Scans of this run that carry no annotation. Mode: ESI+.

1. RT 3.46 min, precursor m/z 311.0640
m/e	91.998	107.997	109.001	110.012	127.007	141.012	149.021	154.024	155.032	155.974	156.039	156.977	157.012	157.042	173.024	217.996	230.053	238.064	245.081	246.082	311.063
Abundance	12	47	3	3	5	5	2	14	7	40	100	3	4	7	9	5	4	2	12	2	15

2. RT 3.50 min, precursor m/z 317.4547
m/e	70.007	84.026	86.042	101.899	104.986	105.988	110.023	112.039	116.942	129.060	130.954	132.060	134.953	149.021	150.024	158.056	183.116	194.972	197.015	214.993	215.956	219.099	225.074	233.046	252.944	256.148	256.941	274.956	292.966
Abundance	9	11	6	3	31	3	7	4	3	17	3	4	4	100	14	3	4	4	3	3	6	3	3	3	5	3	5	8	16

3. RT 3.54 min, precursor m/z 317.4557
m/e	70.007	84.027	98.926	104.985	110.024	112.041	115.043	116.940	120.038	129.059	134.955	136.035	148.970	149.021	150.023	155.047	157.072	166.048	183.118	197.943	215.956	239.126	247.129	250.958	256.945	268.158	268.968	274.958	276.927	277.066	292.967	293.043	293.969	302.092
Abundance	10	12	8	40	10	5	5	5	6	27	7	5	4	100	17	5	5	5	8	8	7	9	5	5	6	8	4	13	6	5	24	4	4	6

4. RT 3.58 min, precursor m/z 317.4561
m/e	70.008	84.026	86.043	104.984	110.025	115.040	116.942	120.035	129.059	130.064	149.021	150.026	176.955	179.087	183.118	194.972	228.150	259.105	261.081	268.157	273.179	274.952	292.968	308.194
Abundance	6	8	3	19	4	3	5	4	21	5	100	8	3	3	5	4	3	3	4	3	3	4	14	3

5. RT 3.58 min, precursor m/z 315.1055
m/e	84.027	98.925	104.985	105.991	110.022	115.038	116.940	129.061	139.047	148.974	149.021	150.024	150.931	180.075	183.118	190.995	194.967	208.118	252.951	285.186	292.965
Abundance	15	5	39	4	5	4	9	4	3	3	100	8	3	2	3	3	3	2	3	3	8

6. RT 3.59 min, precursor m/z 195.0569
m/e	72.879	83.006	90.895	104.986	108.910	108.992	110.024	111.008	111.028	112.014	119.914	122.998	130.923	132.916	135.002	138.026	139.027	142.915	148.935	148.977	149.934	150.931	168.943	171.954	173.952	195.058
Abundance	3	4	4	3	3	7	23	2	3	2	2	16	2	12	4	100	8	4	5	3	2	21	3	3	4	31

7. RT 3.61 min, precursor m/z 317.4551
m/e	72.022	84.027	86.040	98.926	104.985	116.940	127.043	129.058	131.041	132.061	134.961	136.036	140.040	149.021	150.024	157.075	176.953	178.013	183.117	185.067	195.002	209.004	215.956	222.136	224.145	234.932	252.945	253.948	268.159	274.952	277.047	289.121	292.967	312.131
Abundance	5	15	3	6	25	6	3	19	3	4	4	3	3	100	9	3	3	3	4	4	3	3	7	3	3	3	8	3	6	3	4	4	12	3

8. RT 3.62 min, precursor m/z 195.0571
m/e	68.986	70.899	72.880	74.874	83.006	90.895	96.989	98.927	101.899	108.910	110.024	111.023	116.943	122.999	129.955	130.922	132.917	138.025	139.028	147.056	150.931	168.944	195.058
Abundance	2	3	7	3	7	5	2	2	2	2	20	3	3	19	2	2	11	100	6	2	25	4	22

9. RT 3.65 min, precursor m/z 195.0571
m/e	68.985	70.899	83.005	88.915	90.895	92.993	100.893	108.991	110.024	116.939	122.998	132.915	138.025	139.027	142.915	150.930	154.033	155.939	168.941	173.950	195.057
Abundance	4	2	6	2	2	2	3	4	23	2	14	14	100	7	2	20	2	3	2	7	33

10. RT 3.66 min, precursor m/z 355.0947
m/e	70.006	86.045	98.925	107.998	110.025	115.043	129.058	134.958	143.016	147.016	155.976	159.041	166.994	168.044	185.039	186.033	187.027	200.051	212.043	217.092	227.063	229.046	242.065	243.030	243.062	244.071	248.008	257.080	258.086	259.097	260.098	274.949	292.967	305.053	306.055	307.047
Abundance	8	6	8	22	6	7	6	11	6	8	18	8	8	48	6	20	6	21	19	6	15	15	13	6	78	48	20	35	11	100	22	6	24	85	23	7

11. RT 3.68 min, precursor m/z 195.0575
m/e	72.878	83.006	98.010	98.929	103.855	108.990	110.025	111.010	123.000	130.924	132.916	138.026	139.028	142.914	149.068	150.931	168.945	195.057
Abundance	2	5	3	3	3	6	22	2	16	3	14	100	11	4	2	23	5	27

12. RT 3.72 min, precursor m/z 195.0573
m/e	68.986	83.005	90.896	98.009	108.992	110.024	111.008	111.026	122.999	132.916	138.026	139.029	150.931	155.934	168.942	195.058
Abundance	3	6	5	2	5	18	3	2	9	11	100	8	14	3	2	16

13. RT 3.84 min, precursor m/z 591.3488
m/e	117.025	233.106	234.111	278.170	279.174
Abundance	2	14	3	100	22

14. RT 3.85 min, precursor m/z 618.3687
m/e	233.107	278.170	279.174	280.177	331.938	351.945	393.960	413.968	415.963	455.981	457.975	475.986	477.983	540.002	541.005	558.014
Abundance	12	100	23	2	4	2	10	6	5	7	3	8	15	37	2	16

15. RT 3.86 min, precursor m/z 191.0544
m/e	115.010	121.975	140.986	150.930	163.022	165.034	166.032	177.035	178.044	189.039	191.054
Abundance	3	2	2	2	2	22	2	2	5	42	100

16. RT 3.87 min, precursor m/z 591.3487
m/e	117.025	233.107	234.111	278.170	279.173	280.178
Abundance	2	15	3	100	21	2

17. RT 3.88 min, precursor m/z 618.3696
m/e	117.025	233.106	234.111	278.170	279.174	287.929	289.923	291.920	329.944	331.938	351.946	353.941	391.964	393.962	395.953	413.970	415.963	455.980	457.976	475.988	477.982	540.003	541.004	558.014
Abundance	3	12	2	100	26	2	3	3	2	6	4	3	2	9	2	8	9	14	3	12	21	62	4	23

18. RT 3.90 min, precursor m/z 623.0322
m/e	289.923	331.939	351.946	393.958	413.966	415.962	455.980	457.976	475.986	477.984	540.003	541.007	558.014	559.016	623.032
Abundance	4	6	5	14	9	10	11	5	15	27	73	7	24	4	100

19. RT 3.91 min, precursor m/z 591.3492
m/e	233.107	234.111	278.170	279.173	280.178
Abundance	13	2	100	23	2

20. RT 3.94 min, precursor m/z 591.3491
m/e	105.021	117.023	233.106	234.109	278.171	279.174
Abundance	3	3	14	2	100	20

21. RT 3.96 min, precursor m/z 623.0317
m/e	289.923	331.939	351.946	353.942	393.960	413.967	415.963	455.980	457.974	475.987	477.983	478.982	540.003	541.006	558.014	623.032
Abundance	5	8	6	4	16	13	10	15	6	18	34	4	81	9	30	100

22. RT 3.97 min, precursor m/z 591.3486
m/e	117.024	233.108	234.113	278.170	279.173	280.176
Abundance	3	16	3	100	23	3

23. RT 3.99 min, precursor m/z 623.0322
m/e	289.923	331.938	351.946	353.943	393.960	413.967	415.964	455.980	457.975	475.988	477.983	478.985	540.003	541.005	558.014	559.016	623.032
Abundance	6	8	7	4	17	12	12	16	5	18	32	4	81	9	27	4	100

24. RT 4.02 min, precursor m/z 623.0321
m/e	287.928	289.924	331.937	351.945	393.960	413.967	415.964	455.980	457.976	475.989	477.983	540.003	541.007	558.015	559.016	623.032
Abundance	5	5	8	6	15	10	11	14	5	17	33	84	9	29	5	100

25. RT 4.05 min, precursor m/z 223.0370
m/e	71.894	98.925	101.900	116.939	119.916	136.987	137.932	150.985	154.981	155.944	156.980	162.999	168.998	178.931	190.970	194.961	196.980	198.953	200.966	207.003	208.003	208.982	209.982
Abundance	12	20	100	18	34	22	19	17	12	16	11	13	16	15	53	15	18	13	13	79	25	76	17

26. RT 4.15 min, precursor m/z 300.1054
m/e	184.080	212.079	268.076	269.079	286.088
Abundance	6	11	100	16	9

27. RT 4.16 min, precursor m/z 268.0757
m/e	156.044	157.049	180.049	184.080	185.083	196.084	200.077	212.079	213.082	240.079	268.076
Abundance	3	1	1	63	9	3	2	60	8	2	100

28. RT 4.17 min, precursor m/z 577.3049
m/e	117.024	233.108	234.109	278.170	279.174	322.091
Abundance	3	14	3	100	22	5

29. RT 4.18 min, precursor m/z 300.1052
m/e	184.080	212.079	268.076	269.079	286.088
Abundance	5	13	100	18	11

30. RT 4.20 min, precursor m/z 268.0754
m/e	84.026	93.019	95.035	98.928	104.942	109.052	116.940	136.023	156.044	168.044	184.080	185.082	212.079	213.084	268.076
Abundance	2	2	4	4	4	3	2	7	4	2	100	15	60	7	48

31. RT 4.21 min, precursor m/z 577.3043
m/e	105.023	117.025	233.110	234.107	278.170	279.175	322.089	337.090
Abundance	2	5	13	2	100	16	13	3

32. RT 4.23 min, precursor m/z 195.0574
m/e	68.986	83.008	90.894	98.926	108.909	108.992	110.024	111.026	122.997	132.915	135.000	138.025	139.030	150.931	154.038	171.960	195.058
Abundance	2	3	5	2	2	3	17	3	13	15	3	100	8	19	2	2	32

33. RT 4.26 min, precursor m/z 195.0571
m/e	70.899	83.007	90.896	98.925	108.996	110.024	122.999	124.001	132.916	136.011	138.026	139.029	150.932	154.024	195.058
Abundance	4	5	5	3	2	21	22	2	13	2	100	8	18	2	32

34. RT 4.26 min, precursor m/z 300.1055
m/e	184.080	212.079	213.082	268.076	269.079	286.088
Abundance	6	12	2	100	17	10

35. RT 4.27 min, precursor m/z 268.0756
m/e	104.946	156.040	157.072	184.079	185.084	186.963	212.078	268.075
Abundance	7	9	5	69	12	6	39	100

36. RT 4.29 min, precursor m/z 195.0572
m/e	72.880	88.900	90.895	98.924	108.991	110.024	122.999	132.917	138.025	139.030	150.932	173.951	195.057
Abundance	5	2	5	3	3	21	10	9	100	6	13	3	27

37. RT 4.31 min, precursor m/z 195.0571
m/e	68.985	70.008	70.899	72.881	83.005	90.896	98.010	108.911	108.990	110.025	111.029	122.998	132.917	138.025	139.029	148.935	150.931	155.945	195.057
Abundance	2	4	2	3	8	6	3	3	4	25	2	11	10	100	10	3	17	2	34

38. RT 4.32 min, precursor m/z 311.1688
m/e	82.995	95.035	97.016	108.980	110.996	125.016	135.005	153.017	163.003	163.075	181.017	181.091	191.075	209.089	210.093	214.995	219.075	237.089	238.092
Abundance	2	3	3	5	12	4	2	19	2	6	3	3	10	100	11	2	3	12	3

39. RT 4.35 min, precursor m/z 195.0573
m/e	72.880	83.005	90.893	98.008	98.926	108.990	110.023	111.028	122.997	132.916	134.956	138.026	139.029	150.932	168.946	173.951	195.058
Abundance	2	8	2	4	5	3	22	3	9	7	3	100	7	12	3	3	25

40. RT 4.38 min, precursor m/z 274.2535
m/e	84.026	88.024	91.001	98.926	103.005	115.008	116.942	134.955	155.055	178.041	186.964	191.053	203.054	205.069	218.084	230.224	233.101	256.238	274.254
Abundance	5	7	6	6	4	4	6	4	5	5	5	14	8	4	9	6	6	19	100

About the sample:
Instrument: impact HD
Run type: pooled QC
Dataset: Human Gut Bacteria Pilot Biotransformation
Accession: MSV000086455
